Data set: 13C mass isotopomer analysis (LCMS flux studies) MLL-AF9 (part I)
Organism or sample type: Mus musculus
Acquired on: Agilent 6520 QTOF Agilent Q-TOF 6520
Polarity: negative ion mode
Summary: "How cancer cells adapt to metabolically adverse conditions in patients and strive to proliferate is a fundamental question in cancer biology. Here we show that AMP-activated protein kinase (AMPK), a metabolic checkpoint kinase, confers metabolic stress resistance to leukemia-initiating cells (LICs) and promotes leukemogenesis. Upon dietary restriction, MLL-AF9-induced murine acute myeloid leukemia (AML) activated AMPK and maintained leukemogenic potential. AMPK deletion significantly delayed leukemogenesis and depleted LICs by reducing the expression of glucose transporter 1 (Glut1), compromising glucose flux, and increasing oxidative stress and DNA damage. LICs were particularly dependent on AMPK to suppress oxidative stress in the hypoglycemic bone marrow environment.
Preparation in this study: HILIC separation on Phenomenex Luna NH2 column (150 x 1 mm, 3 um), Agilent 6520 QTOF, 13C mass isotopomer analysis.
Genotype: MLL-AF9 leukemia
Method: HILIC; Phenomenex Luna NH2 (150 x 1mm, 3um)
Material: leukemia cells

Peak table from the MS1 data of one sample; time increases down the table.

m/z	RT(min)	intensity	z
325.171	14.72	1.7e3	-
543.259	14.72	1.2e3	-
479.168	14.74	2.7e3	-
1114.059	14.74	2.1e3	2
115.076	14.74	1.6e3	-
227.103	14.74	1.3e3	-
302.133	14.74	1.3e3	-
240.097	14.76	1.6e3	-
544.256	14.76	1.4e3	-
253.074	14.77	3.4e3	-
157.123	14.77	2.1e3	-
143.104	14.77	1.4e3	-
271.101	14.77	1.4e3	-
251.058	14.79	4.7e3	-
210.931	14.79	2.2e3	-
390.134	14.79	1.5e3	-
522.111	14.79	1.5e3	-
401.183	14.79	1.3e3	-
543.272	14.79	1.2e3	-
465.156	14.81	2.1e3	-
136.891	14.81	1.9e3	-
332.138	14.81	1.8e3	-
320.080	14.81	1.6e3	-
515.276	14.81	1.5e3	-
389.130	14.81	1.5e3	-
285.102	14.81	1.4e3	-
392.145	14.82	2.0e3	-
723.331	14.82	1.3e3	1
460.225	14.82	1.2e3	-
319.083	14.84	3.5e3	-
331.107	14.84	2.3e3	-
431.175	14.84	1.8e3	-
239.058	14.84	1.8e3	-
415.176	14.84	1.7e3	-
517.265	14.86	1.7e3	-
235.179	14.86	1.5e3	-
374.147	14.86	1.4e3	-
474.222	14.86	1.3e3	-
293.113	14.87	3.1e3	1
635.233	14.87	2.3e3	-
